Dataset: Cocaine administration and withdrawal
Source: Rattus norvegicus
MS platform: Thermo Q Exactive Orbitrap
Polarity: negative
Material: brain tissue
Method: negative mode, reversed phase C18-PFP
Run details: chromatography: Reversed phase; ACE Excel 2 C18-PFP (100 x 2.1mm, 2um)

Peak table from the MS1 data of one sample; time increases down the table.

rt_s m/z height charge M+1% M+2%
51 932.2 7.4e3 1 48 -
51 354.1 7.4e3 - - -
51 422.2 7.1e3 - - -
51 125.1 7.1e3 1 17 -
51 359.1 2.9e4 1 17 6
51 763.2 1.9e4 1 26 12
51 276.1 9.4e3 - - -
51 782.0 8.2e3 1 19 -
52 208.1 2.3e4 - - -
52 874.0 1.5e4 1 52 28
52 710.8 9.7e3 1 49 -
52 605.0 9.6e3 1 33 -
52 820.1 8.6e3 1 45 -
52 840.2 6.0e3 - - -
52 455.9 8.5e3 1 22 -
52 264.0 8.0e3 - - -
52 587.0 6.0e3 1 38 -
53 386.9 2.1e4 1 25 -
53 262.0 1.1e4 - - -
53 533.9 6.8e3 1 45 -
54 318.1 8.0e3 - - -
54 461.1 8.0e3 - - -
54 831.1 7.8e3 - - -
54 513.2 6.2e3 - - -
54 260.1 6.0e3 - - -
55 540.1 1.0e4 1 15 -
55 612.1 2.9e4 1 29 -
55 333.1 1.3e4 1 20 -
55 222.1 1.0e4 - - -
55 346.2 9.1e3 - - -
55 199.1 7.5e3 - - -
55 647.0 5.9e3 - - -
55 335.2 5.7e3 - - -
56 228.1 6.0e3 - - -
56 265.1 2.4e4 - - -
56 294.0 1.3e4 1 26 -
56 867.1 1.1e4 1 48 -
56 309.2 9.4e3 1 22 -
56 461.9 6.1e3 1 39 -
57 357.1 1.7e4 1 21 -
57 263.1 1.2e4 1 24 -
57 949.1 1.1e4 1 40 -
57 123.0 2.6e4 1 12 20
57 167.0 1.6e4 - - -
57 480.1 9.6e3 1 32 -
57 501.9 8.2e3 - - -
57 166.1 7.1e3 - - -
57 567.1 6.6e3 - - -
58 305.0 1.9e4 1 9 -
58 542.3 1.4e4 1 22 10
58 187.1 9.0e3 - - -
58 205.1 7.9e3 - - -
58 589.1 6.5e3 - - -
58 372.1 2.5e4 1 23 -
58 245.1 2.1e4 1 12 -
59 243.1 1.9e4 - - -
59 342.1 1.6e4 1 23 -
59 872.8 1.3e4 1 30 12
59 926.2 7.6e3 - - -
59 441.3 7.0e3 - - -
59 215.2 6.0e3 - - -
60 147.0 3.7e4 - - -
60 363.0 3.3e4 1 16 -
60 413.2 1.6e4 - - -
60 111.0 1.0e4 - - -
60 249.1 8.1e3 - - -
60 163.0 7.0e3 - - -
62 501.2 2.1e4 1 22 15
62 925.2 1.7e4 - - -
62 767.0 1.4e4 - - -
62 262.1 7.4e3 - - -
62 631.0 2.2e4 1 32 23
62 300.0 1.1e4 1 18 -
62 414.1 6.3e3 - - -
62 303.0 1.9e4 1 22 -
62 397.1 1.3e4 1 22 9
62 271.0 1.0e4 1 19 14
62 447.1 1.0e4 - - -
62 149.1 9.1e3 - - -
62 154.1 8.2e3 - - -
62 337.1 6.4e3 1 30 -
63 253.1 2.3e4 - - -
63 121.0 2.0e4 - - -
63 975.9 1.2e4 - - -
63 402.1 6.4e3 1 18 -
63 145.0 1.3e4 - - -
63 217.1 9.8e3 1 14 -
63 359.2 6.5e3 - - -
64 242.0 1.9e4 - - -
64 254.1 1.5e4 - - -
65 183.0 2.8e4 - - -
65 165.0 1.5e4 - - -
67 299.1 3.5e4 1 17 -
67 309.2 9.3e3 1 31 -
67 286.0 1.3e4 1 21 -
68 355.2 1.5e4 1 20 -
68 168.1 1.1e4 - - -
68 632.1 1.1e4 1 27 -
68 346.1 7.7e3 1 28 -
68 322.2 5.9e3 1 28 -
68 276.1 3.0e4 - - -
68 577.3 1.6e4 1 25 8
68 553.0 1.2e4 1 32 18
69 542.2 8.6e3 1 28 -
69 233.1 1.3e4 1 12 -
70 494.9 2.0e4 - - -
71 929.1 1.0e4 1 32 -
71 187.2 6.5e3 - - -
71 248.1 1.1e4 - - -
72 316.0 2.2e4 1 19 5
72 216.2 2.1e4 1 19 -
72 675.3 1.8e4 - - -
72 167.1 1.0e4 - - -
72 244.2 9.2e3 - - -
72 287.2 8.8e3 - - -
72 413.2 2.6e4 1 16 -
72 190.1 7.8e3 - - -
72 203.1 7.1e3 - - -
72 154.1 6.6e3 - - -
72 735.2 6.6e3 - - -
72 148.1 6.0e3 - - -
73 235.0 1.2e4 - - -
73 196.1 1.2e4 - - -
73 329.1 1.2e4 - - -
73 192.1 1.0e4 - - -
73 564.2 7.0e3 1 42 -
73 747.1 6.6e3 1 33 -
73 399.1 5.7e3 1 26 -
73 403.9 1.7e4 1 36 -
73 191.1 1.8e4 - - -
73 236.1 1.5e4 - - -
73 277.1 1.5e4 - - -
73 321.1 6.1e3 1 32 -
74 485.1 8.4e3 - - -
74 469.2 8.0e3 1 30 21
74 299.1 7.4e3 - - -
75 162.1 1.6e4 - - -
75 205.0 6.8e3 - - -
75 466.0 2.9e4 1 23 6
76 210.1 6.7e3 - - -
77 243.1 2.0e4 - - -
77 461.3 9.6e3 1 37 -
78 413.2 8.0e3 - - -
78 215.1 1.2e4 1 23 -
78 233.1 9.0e3 1 14 -
79 398.2 2.0e4 - - -
79 137.1 8.5e3 - - -
79 504.3 7.3e3 1 40 -
79 273.2 1.9e4 - - -
79 582.3 9.8e3 1 39 -
79 499.3 8.0e3 1 37 -
79 491.3 6.0e3 - - -
80 656.3 3.2e4 1 22 9
80 370.2 1.3e4 1 16 -
80 473.1 8.3e3 1 26 -
80 514.9 8.1e3 - - -
81 344.2 3.5e4 1 19 -
81 957.9 1.3e4 - - -
81 820.4 1.0e4 1 22 -
81 760.3 7.2e3 - - -
81 802.8 5.9e3 1 49 -
81 224.0 3.5e4 1 13 -
81 556.4 2.6e4 - - -
81 188.1 2.1e4 1 12 -
81 503.0 1.8e4 - - -
81 581.3 9.4e3 - - -
81 957.7 9.4e3 - - -
81 379.2 8.3e3 1 31 -
81 858.0 7.6e3 - - -
81 148.0 7.4e3 - - -
81 841.8 7.4e3 1 59 -
82 266.1 3.2e4 1 17 -
82 401.2 2.5e4 1 16 -
82 399.1 2.4e4 1 31 -
82 116.1 1.1e4 - - -
82 274.1 2.8e4 1 14 13
82 661.8 1.4e4 1 23 -
82 440.2 1.0e4 1 42 -
82 982.8 9.8e3 1 38 15
82 358.2 9.5e3 1 29 -
82 158.4 6.3e3 - - -
83 352.2 1.6e4 1 18 -
83 194.1 3.0e4 1 19 -
83 385.2 1.7e4 - - -
83 481.1 1.6e4 1 42 17
83 439.0 1.5e4 - - -
83 237.1 8.5e3 - - -
83 215.2 6.2e3 - - -
83 192.0 5.6e3 - - -
83 289.0 3.1e4 1 28 -
83 155.1 1.1e4 - - -
83 341.1 7.9e3 - - -
83 178.1 7.6e3 - - -
83 281.1 7.3e3 - - -
83 149.1 6.2e3 - - -
83 384.2 5.7e3 - - -
84 374.0 3.0e4 1 38 -
84 386.2 2.8e4 1 23 7
84 306.1 8.8e3 1 15 -
84 370.3 6.4e3 - - -
84 179.0 3.4e4 1 14 9
84 423.0 3.3e4 1 36 -
84 329.1 2.2e4 1 20 -
84 464.9 8.8e3 - - -
84 409.1 7.8e3 - - -
84 585.9 7.0e3 - - -
85 553.9 1.6e4 1 29 -
85 404.3 1.1e4 - - -
85 342.1 3.8e4 1 19 -
85 381.2 2.3e4 1 26 -
85 310.1 2.3e4 1 22 11
85 560.9 9.4e3 - - -
85 251.2 6.9e3 - - -
85 528.9 6.2e3 1 39 -
85 116.1 1.8e4 - - -
85 146.2 9.8e3 - - -
85 88.1 6.8e3 - - -
86 547.2 7.0e3 - - -
86 476.0 3.2e4 1 24 10
86 302.1 1.6e4 1 27 -
86 160.1 1.0e4 - - -
86 435.2 9.5e3 - - -
86 125.0 7.4e3 - - -
86 231.2 6.7e3 - - -
87 422.2 1.3e4 1 26 -
87 795.3 8.7e3 - - -
87 201.2 6.6e3 - - -
87 351.1 6.5e3 - - -
87 224.1 1.8e4 1 19 -
87 543.2 8.9e3 1 31 -
87 769.0 7.7e3 1 26 -
87 400.2 7.5e3 - - -
87 454.2 7.2e3 1 27 -
88 236.1 3.6e4 1 14 16
88 494.9 2.3e4 1 31 20
88 484.0 1.9e4 - - -
88 453.2 1.2e4 - - -
88 272.2 1.0e4 - - -
88 290.2 6.3e3 - - -
88 471.9 5.8e3 - - -
88 506.2 8.5e3 1 26 17
88 429.2 7.2e3 1 31 -
89 167.0 2.9e4 1 17 -
89 440.2 1.8e4 1 21 -
89 166.1 6.0e3 - - -
89 324.1 3.0e4 1 20 -
89 221.2 2.6e4 - - -
89 219.1 1.2e4 - - -
89 465.2 1.1e4 1 41 -
89 256.3 9.9e3 - - -
89 628.7 8.5e3 - - -
89 540.9 8.3e3 1 30 -
89 767.9 5.8e3 - - -
90 283.1 2.0e4 1 23 14
90 350.1 1.7e4 - - -
90 301.1 1.4e4 - - -
90 647.2 7.6e3 1 59 -
90 289.1 6.8e3 - - -
90 530.6 6.8e3 - - -
90 499.1 5.9e3 1 35 -
90 622.0 3.1e4 1 31 18
90 206.1 1.9e4 - - -
90 259.1 1.5e4 1 15 -
90 475.1 1.0e4 - - -
90 419.2 9.4e3 - - -
90 720.0 5.6e3 - - -
91 274.1 2.2e4 - - -
91 302.1 1.7e4 1 25 13
91 385.2 1.2e4 - - -
91 389.2 6.9e3 - - -
91 258.1 6.6e3 - - -
91 688.1 6.4e3 1 58 24
91 476.1 2.8e4 - - -
91 257.1 2.2e4 - - -
91 680.0 1.8e4 - - -
91 305.2 1.2e4 1 19 -
91 503.2 1.2e4 - - -
91 882.1 9.3e3 - - -
91 791.0 7.5e3 - - -
91 717.0 6.9e3 1 63 -
91 629.2 6.2e3 - - -
91 311.2 6.2e3 - - -
91 811.1 3.8e4 1 25 10
91 736.0 3.4e4 - - -
91 567.3 2.4e4 1 36 -
91 451.1 1.2e4 1 41 -
91 973.0 6.3e3 - - -
91 695.2 5.7e3 - - -
92 330.1 2.9e4 1 21 -
92 681.1 2.4e4 1 30 12
92 835.0 2.1e4 1 38 15
92 444.2 1.6e4 - - -
92 279.1 8.8e3 - - -
92 606.1 8.6e3 - - -
92 251.2 6.4e3 1 20 -
92 597.9 1.9e4 1 22 -
92 743.9 1.3e4 1 43 -
92 256.3 1.2e4 - - -
92 550.5 1.1e4 - - -
92 712.1 1.0e4 - - -
92 865.5 9.0e3 1 70 -
92 477.2 8.5e3 - - -
92 719.3 5.8e3 1 58 -
93 551.0 2.1e4 1 44 -
93 411.2 7.2e3 - - -
93 484.0 5.8e3 - - -
93 420.2 1.3e4 1 20 -
94 229.1 2.4e4 1 14 -
94 713.0 1.1e4 - - -
94 264.2 6.6e3 - - -
94 591.2 3.4e4 1 27 -
94 372.2 3.0e4 1 18 8
94 753.1 2.1e4 1 34 15
94 664.0 1.5e4 - - -
94 810.0 1.4e4 - - -
94 393.1 1.3e4 - - -
94 972.2 7.0e3 - - -
94 478.2 6.8e3 - - -
94 369.1 2.1e4 1 24 22
94 663.0 1.2e4 - - -
94 712.1 9.9e3 - - -
94 669.3 8.6e3 - - -
94 364.2 7.7e3 - - -
94 399.1 6.8e3 - - -
94 243.2 6.5e3 - - -
94 668.1 6.5e3 - - -
94 409.2 5.9e3 - - -
95 259.1 2.7e4 - - -
95 825.0 1.2e4 1 42 21
95 141.3 9.5e3 - - -
95 490.9 5.8e3 1 35 -
95 694.9 3.6e4 1 32 -
95 769.0 1.7e4 1 45 -
95 896.0 1.6e4 1 40 22
95 330.1 1.4e4 - - -
95 435.1 1.1e4 - - -
95 316.2 8.4e3 - - -
95 288.2 7.9e3 - - -
96 134.0 1.1e4 - - -
96 179.1 5.8e3 - - -
96 295.2 5.8e3 - - -
96 383.2 2.4e4 1 24 -
96 228.1 1.1e4 - - -
96 256.2 7.5e3 - - -
97 393.1 1.7e4 - - -
97 341.2 1.1e4 1 14 -
97 444.3 5.7e3 - - -
97 245.0 1.7e4 - - -
97 419.2 1.6e4 - - -
97 664.9 9.1e3 - - -
97 876.4 9.0e3 1 66 -
97 162.1 8.7e3 - - -
98 542.3 1.7e4 1 27 -
98 677.2 1.4e4 1 28 20
98 291.1 1.3e4 1 29 -
98 436.2 1.0e4 - - -
98 445.2 7.7e3 - - -
98 344.1 3.7e4 1 18 19
98 619.1 1.2e4 - - -
99 164.0 2.2e4 - - -
99 316.1 1.4e4 - - -
99 192.1 1.1e4 - - -
99 485.0 1.0e4 1 35 -
99 650.2 8.1e3 - - -
99 317.2 7.3e3 - - -
99 971.3 7.6e3 1 26 26
99 407.2 6.1e3 - - -
100 955.3 1.5e4 1 45 22
100 269.1 1.1e4 - - -
100 464.2 9.2e3 1 32 -
100 137.0 6.0e3 - - -
100 466.4 5.8e3 - - -
100 160.1 2.0e4 - - -
100 266.1 1.8e4 - - -
100 475.2 1.6e4 1 24 -
100 519.9 1.1e4 - - -
100 350.3 5.7e3 - - -
101 176.1 3.0e4 1 15 -
101 259.1 1.8e4 1 18 -
101 227.1 8.9e3 - - -
101 663.5 6.8e3 - - -
101 293.2 6.6e3 - - -
101 129.1 6.5e3 - - -
101 175.1 6.4e3 - - -
101 395.1 1.7e4 - - -
101 635.3 1.6e4 1 43 -
101 488.1 1.5e4 1 44 -
101 314.2 1.1e4 - - -
101 263.1 6.8e3 - - -
101 207.0 6.1e3 - - -
102 738.9 1.7e4 1 30 -
102 229.2 1.1e4 - - -
102 608.0 9.1e3 1 48 -
102 761.3 8.1e3 1 47 -
102 467.1 7.5e3 1 48 -
102 309.1 6.6e3 - - -
102 194.1 3.3e4 1 14 -
102 331.1 1.8e4 1 23 -
102 495.9 1.5e4 - - -
102 242.0 7.2e3 - - -
